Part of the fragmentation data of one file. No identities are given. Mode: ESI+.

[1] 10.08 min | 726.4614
685.436[999]
726.459[26]

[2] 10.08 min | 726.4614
590.484[28]
685.435[999]
726.458[25]

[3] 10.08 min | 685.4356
670.412[7]
685.435[999]

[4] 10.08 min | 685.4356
685.433[999]

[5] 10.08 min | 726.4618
685.436[999]
726.459[30]

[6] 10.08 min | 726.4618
590.484[23]
685.436[999]
726.460[28]

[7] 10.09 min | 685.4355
670.411[6]
685.435[999]

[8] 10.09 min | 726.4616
685.436[999]
726.460[25]

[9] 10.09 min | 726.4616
685.435[999]
726.457[29]

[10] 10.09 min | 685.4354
670.411[6]
685.435[999]

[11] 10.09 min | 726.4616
685.436[999]
726.457[26]

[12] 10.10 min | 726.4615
685.436[999]
726.460[29]

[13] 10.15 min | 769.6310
515.408[18]
769.631[999]

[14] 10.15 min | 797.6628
57.070[15]
67.054[19]
69.070[23]
81.070[23]
83.086[16]
95.086[25]
109.101[16]
543.439[32]
569.455[14]
797.658[999]

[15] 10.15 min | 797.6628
543.440[25]
797.653[999]

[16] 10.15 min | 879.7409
879.741[999]

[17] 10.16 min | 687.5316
687.532[999]

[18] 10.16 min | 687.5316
386.279[28]
433.307[112]
687.540[999]

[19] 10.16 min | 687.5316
132.054[12]
385.271[16]
386.279[18]
433.307[61]
687.533[999]

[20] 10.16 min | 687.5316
433.307[69]
687.532[999]

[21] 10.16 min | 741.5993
487.378[42]
741.598[999]

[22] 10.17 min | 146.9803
144.982[999]
146.980[448]

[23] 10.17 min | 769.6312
515.411[14]
769.622[999]

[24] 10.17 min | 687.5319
386.279[251]
433.307[999]
672.420[173]

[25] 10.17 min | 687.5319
433.308[75]
687.532[999]

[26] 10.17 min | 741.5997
487.377[39]
741.599[999]

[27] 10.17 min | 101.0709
101.071[999]

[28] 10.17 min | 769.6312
515.412[999]

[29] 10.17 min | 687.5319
386.279[29]
433.307[111]
687.542[999]

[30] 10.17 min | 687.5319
132.055[12]
385.271[13]
386.279[16]
433.308[53]
687.534[999]

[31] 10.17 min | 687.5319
433.307[88]
687.533[999]

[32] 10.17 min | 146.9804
64.927[161]
123.964[999]
146.981[118]

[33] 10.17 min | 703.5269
402.274[30]
449.302[61]
703.530[999]

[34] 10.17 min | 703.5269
449.302[63]
703.528[999]

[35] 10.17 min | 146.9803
64.927[173]
123.964[999]
146.980[126]

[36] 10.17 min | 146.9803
64.927[192]
123.964[999]
146.981[117]

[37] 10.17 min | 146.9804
64.927[167]
123.964[999]
146.980[129]

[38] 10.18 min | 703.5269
449.303[46]
703.532[999]

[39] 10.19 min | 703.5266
144.982[999]
145.985[43]
146.980[451]
147.984[21]
413.266[21]
589.480[499]
590.483[193]
591.486[41]
687.532[172]
688.535[83]
689.539[22]
703.527[85]

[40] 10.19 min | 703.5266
402.274[31]
449.302[70]
685.517[22]
703.529[999]

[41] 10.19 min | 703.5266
449.302[53]
703.529[999]

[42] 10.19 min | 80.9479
80.948[999]

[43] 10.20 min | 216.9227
90.977[999]
216.923[841]

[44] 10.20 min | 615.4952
615.492[999]
615.583[99]

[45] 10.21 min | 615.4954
615.493[999]
615.569[74]

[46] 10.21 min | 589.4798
333.239[6]
589.480[999]

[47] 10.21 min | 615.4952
615.493[999]
615.576[75]

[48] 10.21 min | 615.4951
90.977[999]
615.495[967]

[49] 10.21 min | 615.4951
615.493[999]
615.579[81]

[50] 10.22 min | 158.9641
90.977[999]
158.964[477]

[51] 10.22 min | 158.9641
64.978[126]
90.977[999]

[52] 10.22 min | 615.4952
615.492[999]
615.571[72]

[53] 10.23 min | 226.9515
226.952[999]

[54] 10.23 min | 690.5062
690.506[999]

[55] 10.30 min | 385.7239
213.956[607]
244.597[329]
253.602[303]
258.612[999]
267.617[251]

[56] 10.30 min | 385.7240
138.995[233]
141.959[145]
144.982[70]
163.991[187]
169.977[119]
172.956[141]
182.985[999]
184.985[185]
186.981[68]
205.017[370]
207.017[123]
223.988[121]
328.915[67]
385.724[126]

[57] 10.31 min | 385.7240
57.070[222]
213.956[999]
226.940[280]
279.126[316]
309.151[220]

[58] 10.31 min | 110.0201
87.004[999]

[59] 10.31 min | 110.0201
87.004[999]

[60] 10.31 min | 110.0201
87.004[999]

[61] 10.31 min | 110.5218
72.937[23]
77.999[55]
78.999[29]
87.004[500]
88.004[999]
96.009[55]
97.010[590]
106.015[39]

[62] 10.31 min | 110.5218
77.999[37]
78.999[32]
87.004[285]
88.004[999]
97.010[544]

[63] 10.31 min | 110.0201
87.004[999]

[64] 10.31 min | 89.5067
72.937[432]
87.004[999]

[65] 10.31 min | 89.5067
72.937[335]
87.004[999]

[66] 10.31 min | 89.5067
72.937[407]
87.004[999]

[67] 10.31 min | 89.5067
72.937[349]
87.004[999]

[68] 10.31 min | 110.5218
77.999[25]
78.999[24]
87.004[239]
88.004[999]
96.009[24]
97.010[532]
106.015[35]

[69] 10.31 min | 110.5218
77.999[102]
87.004[999]
88.004[703]
96.009[118]
97.010[428]

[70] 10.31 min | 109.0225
86.006[999]
86.506[717]

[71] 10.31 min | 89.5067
88.509[58]
89.507[999]

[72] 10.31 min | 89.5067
72.937[449]
87.004[999]

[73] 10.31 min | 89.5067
72.937[331]
87.004[999]

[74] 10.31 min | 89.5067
72.937[380]
87.004[999]

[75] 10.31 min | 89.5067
72.937[399]
87.004[999]

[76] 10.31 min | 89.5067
72.937[385]
87.004[999]

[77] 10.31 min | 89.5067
87.004[999]

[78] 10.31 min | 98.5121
88.509[31]
89.507[535]
90.507[106]
91.504[41]
98.512[999]

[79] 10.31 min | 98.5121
56.942[253]
56.965[999]
57.935[769]

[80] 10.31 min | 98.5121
56.942[999]
72.937[772]

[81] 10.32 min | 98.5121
56.965[999]
57.935[538]

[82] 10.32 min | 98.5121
56.942[999]
72.937[719]

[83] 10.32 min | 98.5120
56.965[999]
57.935[145]

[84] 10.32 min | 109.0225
86.006[999]
86.506[731]

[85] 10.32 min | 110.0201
87.004[999]

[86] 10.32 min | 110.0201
87.004[999]

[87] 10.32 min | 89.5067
72.937[369]
87.004[999]

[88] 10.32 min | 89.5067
72.937[349]
87.004[999]

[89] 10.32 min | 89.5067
72.937[392]
87.004[999]

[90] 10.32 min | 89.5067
72.937[392]
87.004[999]

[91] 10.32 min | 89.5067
72.937[386]
87.004[999]
